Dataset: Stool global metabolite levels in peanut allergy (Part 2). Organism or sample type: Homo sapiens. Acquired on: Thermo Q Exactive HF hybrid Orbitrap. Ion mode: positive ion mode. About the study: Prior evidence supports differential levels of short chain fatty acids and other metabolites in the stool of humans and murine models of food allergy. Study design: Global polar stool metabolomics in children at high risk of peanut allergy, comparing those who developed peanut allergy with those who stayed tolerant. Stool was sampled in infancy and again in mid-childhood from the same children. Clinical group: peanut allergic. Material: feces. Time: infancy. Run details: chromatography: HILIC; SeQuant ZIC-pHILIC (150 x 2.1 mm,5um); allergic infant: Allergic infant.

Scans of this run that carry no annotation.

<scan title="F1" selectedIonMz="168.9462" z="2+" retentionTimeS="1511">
<mz>62.9827 128.9537 152.0706</mz>
<RelativeIntensity>61 999 98</RelativeIntensity>
</scan>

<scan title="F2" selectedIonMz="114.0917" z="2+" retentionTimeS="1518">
<mz>58.9297 64.4099 68.0504 69.0709 69.1762 69.1800 69.2164 69.2204 69.2339 72.0434 72.0573 72.1284 72.1324 72.1745 72.1870 75.1872 75.2518 75.2770 77.9348 78.5231 78.5367 78.5415 78.6401 79.0548 82.0171 85.8394 85.8687 85.8928 85.9576 89.8753 92.7113 94.2635 96.0813 97.0657 107.8689 114.0917</mz>
<RelativeIntensity>8 11 8 57 9 9 12 8 8 10 9 16 10 11 8 10 9 11 14 13 12 11 10 60 9 12 8 9 11 10 8 9 53 13 10 999</RelativeIntensity>
</scan>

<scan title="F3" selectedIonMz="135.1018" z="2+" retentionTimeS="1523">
<mz>63.9589 69.1937 69.2772 72.1696 72.1921 72.1964 73.0656 75.2990 75.4063 78.4960 78.5301 78.6066 78.6116 78.6585 82.0452 85.8997 85.9156 85.9757 86.0461 94.2865 99.1076 132.4614 154.4902</mz>
<RelativeIntensity>121 129 167 140 136 263 999 195 154 217 130 181 164 132 146 179 203 138 153 174 158 148 153</RelativeIntensity>
</scan>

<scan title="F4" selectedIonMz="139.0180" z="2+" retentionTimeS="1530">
<mz>56.9657 58.2060 69.2888 72.1252 72.2346 72.2804 72.3070 75.2701 75.3100 75.4062 75.4189 77.9399 78.6197 78.6536 78.6758 78.6921 78.7054 82.1887 82.2384 82.2439 85.8802 86.0206 89.8933 90.0761 94.2237 94.3520 103.9085 107.8716 107.8787 129.9120 132.4810 154.5369 159.0605</mz>
<RelativeIntensity>999 187 201 253 208 219 210 318 340 241 291 265 251 316 233 233 264 220 211 232 314 258 206 250 212 216 207 240 258 194 201 341 306</RelativeIntensity>
</scan>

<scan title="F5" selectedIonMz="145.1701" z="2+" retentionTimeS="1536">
<mz>60.0817 69.0708 78.6860 86.0971 145.1702</mz>
<RelativeIntensity>41 41 46 999 148</RelativeIntensity>
</scan>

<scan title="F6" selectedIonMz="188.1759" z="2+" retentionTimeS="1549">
<mz>72.0816 100.0761 117.1025 171.1492 188.1759</mz>
<RelativeIntensity>999 601 137 402 587</RelativeIntensity>
</scan>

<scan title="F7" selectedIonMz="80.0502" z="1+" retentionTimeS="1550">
<mz>53.0395 80.0502</mz>
<RelativeIntensity>14 999</RelativeIntensity>
</scan>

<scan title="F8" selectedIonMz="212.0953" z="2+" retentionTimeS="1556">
<mz>58.0660 59.0499 72.0816 88.0761 90.0918 123.0115 168.0692 212.0953</mz>
<RelativeIntensity>40 11 35 10 29 26 11 999</RelativeIntensity>
</scan>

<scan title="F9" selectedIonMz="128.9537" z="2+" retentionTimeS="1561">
<mz>62.9826 72.2041 72.3186 72.3230 72.3429 75.2849 78.5926 78.6391 85.8974 86.0755 96.2199 107.8728 128.9537</mz>
<RelativeIntensity>218 9 9 9 9 11 9 9 11 11 9 10 999</RelativeIntensity>
</scan>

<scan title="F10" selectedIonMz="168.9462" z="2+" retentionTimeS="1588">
<mz>128.9537 152.0713</mz>
<RelativeIntensity>999 79</RelativeIntensity>
</scan>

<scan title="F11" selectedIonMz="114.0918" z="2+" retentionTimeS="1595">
<mz>63.9492 66.5332 66.6231 69.0707 69.2729 69.2770 69.3681 70.7010 72.1625 72.1892 72.1935 72.2442 72.2855 75.2941 75.2985 75.4264 77.9421 78.5852 78.6034 78.6083 78.6385 78.6440 78.6534 78.6610 78.7134 79.0550 82.1358 82.2534 85.8990 85.9062 85.9126 85.9779 94.2900 94.3596 96.0814 114.0917</mz>
<RelativeIntensity>12 11 8 42 10 12 11 10 12 11 15 10 10 14 12 10 10 9 14 13 10 12 9 9 14 61 10 9 9 10 10 10 10 9 45 999</RelativeIntensity>
</scan>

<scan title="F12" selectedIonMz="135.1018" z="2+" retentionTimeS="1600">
<mz>63.9403 63.9583 66.5331 66.6063 69.2637 69.2843 70.6955 72.1805 72.1908 72.1980 72.2023 73.0654 75.2384 75.3042 75.4182 77.9421 78.5449 78.5544 78.5899 78.6018 78.6151 78.6618 78.6684 82.1438 82.3028 85.9160 85.9214 86.0608 94.2961 96.2241 100.9840 107.8772 114.7217 132.4547 154.4769 154.4915</mz>
<RelativeIntensity>205 209 252 228 282 273 232 250 251 283 253 999 218 261 240 235 245 254 189 266 251 216 233 339 268 282 250 250 226 236 234 242 214 226 241 388</RelativeIntensity>
</scan>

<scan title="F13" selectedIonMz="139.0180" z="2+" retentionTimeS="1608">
<mz>56.9657 66.6268 69.3743 69.3963 72.2622 72.2955 72.3001 72.3190 72.3598 75.2991 75.3464 75.4048 75.4100 77.9312 78.6064 78.6401 78.6569 78.6757 78.6813 78.7047 78.7192 78.7242 78.7454 82.2569 86.0151 86.0392 86.0692 90.0340 90.0628 90.0702 90.1195 94.3713 104.1508 107.8633 132.4803 132.5046</mz>
<RelativeIntensity>999 262 309 261 360 341 275 270 227 337 256 384 243 241 295 255 283 317 278 247 328 294 271 273 260 327 299 233 227 235 257 277 232 223 233 223</RelativeIntensity>
</scan>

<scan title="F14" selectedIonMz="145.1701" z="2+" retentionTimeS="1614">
<mz>60.0818 69.0708 69.3009 69.4063 72.3297 75.3698 75.4628 75.4673 75.4879 77.9377 78.6036 78.6873 78.7600 78.7868 82.1973 85.9091 86.0971 86.3570 107.8683 145.1703 154.5022</mz>
<RelativeIntensity>149 66 48 41 42 50 51 42 43 46 55 45 45 41 40 45 999 40 45 191 61</RelativeIntensity>
</scan>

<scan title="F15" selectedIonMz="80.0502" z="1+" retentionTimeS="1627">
<mz>53.0395 80.0502</mz>
<RelativeIntensity>16 999</RelativeIntensity>
</scan>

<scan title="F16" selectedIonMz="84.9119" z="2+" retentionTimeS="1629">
<mz>84.9119</mz>
<RelativeIntensity>999</RelativeIntensity>
</scan>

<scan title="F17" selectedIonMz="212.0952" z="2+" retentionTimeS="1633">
<mz>58.0660 59.0500 72.0815 88.0763 90.0919 123.0114 168.0690 212.0952</mz>
<RelativeIntensity>65 13 41 16 27 36 14 999</RelativeIntensity>
</scan>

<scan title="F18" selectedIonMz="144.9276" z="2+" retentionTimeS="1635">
<mz>58.9322 60.0816 62.9298 66.5005 72.3372 75.3046 75.3793 75.4504 77.9385 78.5720 78.6139 78.6303 78.7315 78.7365 78.7694 82.3051 86.0970 86.3606 89.9771 89.9848 90.1214 107.8748 121.7754 121.9664 126.4188 132.5600 142.6894 144.9275 154.6174 159.0615</mz>
<RelativeIntensity>52 78 470 52 45 54 59 56 53 60 64 46 61 46 55 50 999 59 46 42 47 74 46 942 46 65 48 755 63 46</RelativeIntensity>
</scan>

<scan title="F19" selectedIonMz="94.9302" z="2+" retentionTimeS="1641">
<mz>58.9311 63.9216 66.5050 66.5135 66.5241 68.0504 69.2118 69.2168 69.2449 69.2487 69.2575 69.3055 69.3176 72.1608 72.1703 72.1753 72.1825 72.2200 75.2707 75.2759 75.2887 77.9381 78.5418 78.5702 78.5752 78.5864 78.6174 82.0020 82.1080 82.1144 85.8916 86.3549 89.9353 94.9301 107.8686 109.3266</mz>
<RelativeIntensity>46 49 57 53 56 45 49 49 55 65 55 45 45 78 48 59 59 48 49 57 66 46 62 45 65 85 49 52 51 49 51 50 50 999 54 70</RelativeIntensity>
</scan>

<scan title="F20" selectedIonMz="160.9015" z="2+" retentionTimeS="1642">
<mz>54.1275 72.2533 72.2578 72.2647 75.2993 75.3049 75.3604 75.3722 75.4052 75.4375 75.4531 77.9432 78.6766 78.6845 78.7088 78.7406 82.1657 85.9731 85.9911 86.0000 86.0405 90.0370 90.0524 94.3861 99.0610 100.5443 121.7849 126.7021 132.5439 133.0655 144.0809 154.5900 154.6091 159.0727 160.9014 171.5987</mz>
<RelativeIntensity>12 14 13 17 14 13 17 16 16 13 13 22 17 21 13 15 12 12 12 19 15 16 12 15 11 18 18 12 17 13 26 13 12 14 999 13</RelativeIntensity>
</scan>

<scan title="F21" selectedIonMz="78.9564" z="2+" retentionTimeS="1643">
<mz>54.1261 55.0369 63.9169 63.9524 63.9586 63.9988 66.4439 66.4555 66.4772 66.5332 69.2188 69.2235 69.2286 69.2422 69.2782 69.3210 72.1328 72.1741 72.1959 72.2435 72.2700 72.2743 75.2567 75.3462 78.9563 86.3601 94.2186 96.2240</mz>
<RelativeIntensity>110 130 136 138 132 294 126 144 168 160 238 118 149 183 185 144 159 166 184 123 165 172 182 174 999 197 127 147</RelativeIntensity>
</scan>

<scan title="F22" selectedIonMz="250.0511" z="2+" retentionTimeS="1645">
<mz>59.4120 69.4096 69.4405 69.4691 69.4733 72.3653 75.4398 75.5117 78.7481 78.7565 78.8280 78.8330 82.2533 82.2819 82.3471 82.3786 86.0814 86.1239 86.1296 90.1844 94.5332 100.6139 115.4908 160.9674 161.8231 250.0512</mz>
<RelativeIntensity>21 25 28 29 26 35 27 35 26 29 28 27 30 21 33 22 35 28 34 28 35 23 25 410 26 999</RelativeIntensity>
</scan>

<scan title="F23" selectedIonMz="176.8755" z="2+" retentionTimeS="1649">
<mz>78.0840 176.8754</mz>
<RelativeIntensity>6 999</RelativeIntensity>
</scan>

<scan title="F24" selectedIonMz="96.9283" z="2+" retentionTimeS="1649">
<mz>50.3449 54.7929 57.9703 58.6895 58.9320 61.2024 66.5253 69.0767 69.2256 70.6939 75.1012 75.1388 75.1502 81.8896 85.6992 94.3367 96.9283 100.3312 108.1206</mz>
<RelativeIntensity>48 50 39 40 49 42 47 49 38 53 55 65 48 46 51 44 999 50 40</RelativeIntensity>
</scan>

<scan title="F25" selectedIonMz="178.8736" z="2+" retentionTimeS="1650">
<mz>51.4798 53.2206 53.8933 58.9329 74.8490 74.8747 74.9392 78.0860 78.1335 78.1843 78.2291 78.2344 78.2416 78.2462 78.2516 81.6438 81.7520 85.3959 85.5055 85.5133 85.5257 86.3561 93.8042 93.8702 96.2170 107.8686 114.6782 120.7469 159.7415 178.8736 189.1934</mz>
<RelativeIntensity>10 10 11 11 13 11 10 12 17 13 11 19 15 14 12 15 12 13 13 12 12 13 12 14 12 12 12 13 12 999 13</RelativeIntensity>
</scan>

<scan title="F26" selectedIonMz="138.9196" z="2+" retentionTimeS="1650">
<mz>56.9657 63.8442 64.4153 66.5066 69.1560 69.1968 69.2020 69.2064 69.2515 72.0469 72.0684 72.1116 75.1684 75.2149 75.2720 78.4683 78.5010 78.5077 78.5176 78.5235 78.5295 78.5837 82.0482 82.0545 85.8166 85.8224 85.8920 86.3614 94.9302 96.2251 103.8428 106.8054 107.8795 109.2398 114.9709 154.2843</mz>
<RelativeIntensity>999 484 452 419 439 709 741 480 609 447 488 847 582 514 697 597 449 460 899 643 549 583 518 678 476 961 754 502 728 467 564 472 591 445 466 747</RelativeIntensity>
</scan>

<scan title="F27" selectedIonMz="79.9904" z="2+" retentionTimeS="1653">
<mz>53.0395</mz>
<RelativeIntensity>999</RelativeIntensity>
</scan>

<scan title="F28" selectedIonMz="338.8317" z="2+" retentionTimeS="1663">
<mz>94.9297 176.8754 232.8413 300.3633</mz>
<RelativeIntensity>55 999 192 46</RelativeIntensity>
</scan>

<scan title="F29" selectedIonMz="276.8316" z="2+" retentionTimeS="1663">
<mz>176.8754</mz>
<RelativeIntensity>999</RelativeIntensity>
</scan>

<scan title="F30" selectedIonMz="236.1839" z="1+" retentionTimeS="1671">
<mz>58.0661 86.0971 87.1004 236.1838</mz>
<RelativeIntensity>70 999 577 764</RelativeIntensity>
</scan>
